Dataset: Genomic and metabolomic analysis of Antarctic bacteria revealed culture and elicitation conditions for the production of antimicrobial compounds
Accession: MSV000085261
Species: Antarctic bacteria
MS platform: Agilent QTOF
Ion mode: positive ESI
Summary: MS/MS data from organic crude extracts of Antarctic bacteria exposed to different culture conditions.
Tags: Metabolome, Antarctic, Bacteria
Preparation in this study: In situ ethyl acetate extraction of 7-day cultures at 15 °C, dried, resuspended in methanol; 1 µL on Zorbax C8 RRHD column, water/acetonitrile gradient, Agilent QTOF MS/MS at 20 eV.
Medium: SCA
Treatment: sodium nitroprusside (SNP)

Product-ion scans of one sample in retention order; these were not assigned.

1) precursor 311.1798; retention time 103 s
MAIN PEAKS (over 15%) at m/z 107.081 157.103 311.183.
OTHER PEAKS (up to 15%) at m/z 77.040 140.065 145.064 147.124 226.145 267.166 268.099.

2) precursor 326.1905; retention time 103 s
MAIN PEAKS (over 15%) at m/z 326.193.
OTHER PEAKS (up to 15%) at m/z 116.074 167.081 196.139 214.076 227.029 271.039 280.166 293.206 308.181.

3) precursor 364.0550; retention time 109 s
MAIN PEAKS (over 15%) at m/z 70.035 191.113 252.153 364.059.
OTHER PEAKS (up to 15%) at m/z 117.085 131.142 233.112 299.125 331.194 347.291.

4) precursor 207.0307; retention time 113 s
MAIN PEAKS (over 15%) at m/z 207.032.
OTHER PEAKS (up to 15%) at m/z 69.032 93.069 149.102 164.991 165.041 175.975 191.002 192.012 192.989.

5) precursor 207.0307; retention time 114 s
MAIN PEAKS (over 15%) at m/z 73.048 191.002 207.032.
OTHER PEAKS (up to 15%) at m/z 104.980 112.049 162.965 188.986 192.008 192.997 193.025.

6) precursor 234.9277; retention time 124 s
MAIN PEAKS (over 15%) at m/z 81.091 122.124 139.097 161.125 181.068 181.081 206.059 209.132 217.152 219.193.

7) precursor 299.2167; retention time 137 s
MAIN PEAKS (over 15%) at m/z 282.278 283.281 299.218.
OTHER PEAKS (up to 15%) at m/z 284.066.

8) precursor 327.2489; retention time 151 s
MAIN PEAKS (over 15%) at m/z 75.990 303.796 316.138.

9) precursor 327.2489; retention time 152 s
MAIN PEAKS (over 15%) at m/z 94.061 285.345 310.330.

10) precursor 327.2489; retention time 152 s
MAIN PEAKS (over 15%) at m/z 102.111 172.135 268.322 310.331.
OTHER PEAKS (up to 15%) at m/z 71.106 88.066 105.054 267.240.

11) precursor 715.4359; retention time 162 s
MAIN PEAKS (over 15%) at m/z 715.435.
OTHER PEAKS (up to 15%) at m/z 57.069 311.296 576.493 577.507.

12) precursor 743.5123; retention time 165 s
MAIN PEAKS (over 15%) at m/z 59.051 123.080 125.098 126.107 143.108 167.106 208.147 266.180 418.277 729.443.

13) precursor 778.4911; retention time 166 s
MAIN PEAKS (over 15%) at m/z 778.497.
OTHER PEAKS (up to 15%) at m/z 238.024 273.172 437.211 665.405 737.509 746.453 749.454 761.766 762.394.

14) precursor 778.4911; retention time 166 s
MAIN PEAKS (over 15%) at m/z 778.493.
OTHER PEAKS (up to 15%) at m/z 58.034 203.116 234.040 256.031 283.253 387.191 463.256 528.298 621.263.

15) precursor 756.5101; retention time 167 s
MAIN PEAKS (over 15%) at m/z 234.048 756.513.
OTHER PEAKS (up to 15%) at m/z 95.087 114.089 194.999 216.041 319.104 523.462 707.471 741.488.

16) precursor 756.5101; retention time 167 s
MAIN PEAKS (over 15%) at m/z 234.049 756.512.
OTHER PEAKS (up to 15%) at m/z 120.966 194.999 216.042 235.055 545.445 643.431 689.463.

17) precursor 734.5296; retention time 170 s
MAIN PEAKS (over 15%) at m/z 71.086 114.089 523.467 524.484 734.530.
OTHER PEAKS (up to 15%) at m/z 211.200 212.071 634.030 685.380 730.118.

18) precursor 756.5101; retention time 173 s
MAIN PEAKS (over 15%) at m/z 234.048 756.514.
OTHER PEAKS (up to 15%) at m/z 136.071 235.049 349.306 643.439 644.426 697.399 709.477 741.699.

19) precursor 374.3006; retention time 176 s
MAIN PEAKS (over 15%) at m/z 374.301.
OTHER PEAKS (up to 15%) at m/z 277.106.

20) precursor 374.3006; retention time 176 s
MAIN PEAKS (over 15%) at m/z 64.019 374.301.
OTHER PEAKS (up to 15%) at m/z 125.133 184.897 360.123.

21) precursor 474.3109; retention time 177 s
MAIN PEAKS (over 15%) at m/z 362.192 418.252 474.317.
OTHER PEAKS (up to 15%) at m/z 250.059 307.135 361.871 363.184 364.791 419.257 419.360.

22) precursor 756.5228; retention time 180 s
MAIN PEAKS (over 15%) at m/z 756.524.
OTHER PEAKS (up to 15%) at m/z 57.073 185.109 265.179 359.042 407.290 430.312 671.445 689.465 690.471.

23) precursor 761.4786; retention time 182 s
MAIN PEAKS (over 15%) at m/z 761.482.
OTHER PEAKS (up to 15%) at m/z 50.001.

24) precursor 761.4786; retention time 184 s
MAIN PEAKS (over 15%) at m/z 761.484.

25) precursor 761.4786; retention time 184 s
MAIN PEAKS (over 15%) at m/z 761.484.

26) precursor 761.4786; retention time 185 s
MAIN PEAKS (over 15%) at m/z 761.486.
OTHER PEAKS (up to 15%) at m/z 333.212.

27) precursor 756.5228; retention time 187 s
MAIN PEAKS (over 15%) at m/z 756.526.
OTHER PEAKS (up to 15%) at m/z 185.116 188.151 189.814 199.134 407.269 447.306 671.444 689.456 690.449.

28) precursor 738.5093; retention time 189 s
MAIN PEAKS (over 15%) at m/z 87.046 265.959 295.232 407.281 657.434 671.456 672.450 689.494 720.685 738.503.

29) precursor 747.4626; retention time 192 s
MAIN PEAKS (over 15%) at m/z 747.467.
OTHER PEAKS (up to 15%) at m/z 703.477.

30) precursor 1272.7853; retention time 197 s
MAIN PEAKS (over 15%) at m/z 1198.763 1199.772 1200.772.
OTHER PEAKS (up to 15%) at m/z 1157.675 1158.693 1197.750 1197.780 1201.277 1201.768.

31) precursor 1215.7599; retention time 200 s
MAIN PEAKS (over 15%) at m/z 1215.762.
OTHER PEAKS (up to 15%) at m/z 147.062 221.075 295.108 402.831 600.411 1203.531 1207.769 1208.858 1211.546.

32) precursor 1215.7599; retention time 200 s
MAIN PEAKS (over 15%) at m/z 140.066 369.122 1215.765.
OTHER PEAKS (up to 15%) at m/z 295.118 503.112 603.771 838.821 870.786 1149.159 1171.803.

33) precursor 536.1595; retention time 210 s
MAIN PEAKS (over 15%) at m/z 147.068 281.051 281.296 282.052 282.280 299.305 300.308 318.297 341.013 415.037.

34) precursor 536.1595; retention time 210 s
MAIN PEAKS (over 15%) at m/z 57.071 73.045 281.053 282.279 283.285 298.344.
OTHER PEAKS (up to 15%) at m/z 60.078 147.061 148.066 284.294.

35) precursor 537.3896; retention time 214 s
MAIN PEAKS (over 15%) at m/z 71.083 226.954 281.296 282.278 283.054 289.278 535.598.
OTHER PEAKS (up to 15%) at m/z 299.308.

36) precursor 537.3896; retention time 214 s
MAIN PEAKS (over 15%) at m/z 58.071 59.059 223.150 271.268 282.278 284.290 299.302 300.301 311.284 537.395.

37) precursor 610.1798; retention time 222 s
MAIN PEAKS (over 15%) at m/z 73.047 147.064 148.066 221.084 267.996 281.050.
OTHER PEAKS (up to 15%) at m/z 58.020 222.082 266.999 355.067.

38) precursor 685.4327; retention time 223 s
MAIN PEAKS (over 15%) at m/z 685.438.
OTHER PEAKS (up to 15%) at m/z 685.344.

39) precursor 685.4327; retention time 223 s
MAIN PEAKS (over 15%) at m/z 685.437.
OTHER PEAKS (up to 15%) at m/z 377.386.

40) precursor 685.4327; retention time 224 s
MAIN PEAKS (over 15%) at m/z 685.439.

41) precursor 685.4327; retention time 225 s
MAIN PEAKS (over 15%) at m/z 685.437.
OTHER PEAKS (up to 15%) at m/z 475.932.

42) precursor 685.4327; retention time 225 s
MAIN PEAKS (over 15%) at m/z 685.437.
OTHER PEAKS (up to 15%) at m/z 683.270.

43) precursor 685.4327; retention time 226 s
MAIN PEAKS (over 15%) at m/z 685.440.
OTHER PEAKS (up to 15%) at m/z 685.684.

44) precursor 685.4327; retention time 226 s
MAIN PEAKS (over 15%) at m/z 685.441.
OTHER PEAKS (up to 15%) at m/z 643.336.

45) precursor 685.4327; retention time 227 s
MAIN PEAKS (over 15%) at m/z 685.436.
OTHER PEAKS (up to 15%) at m/z 685.870.

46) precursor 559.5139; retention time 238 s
MAIN PEAKS (over 15%) at m/z 559.516.
OTHER PEAKS (up to 15%) at m/z 559.252 559.957.
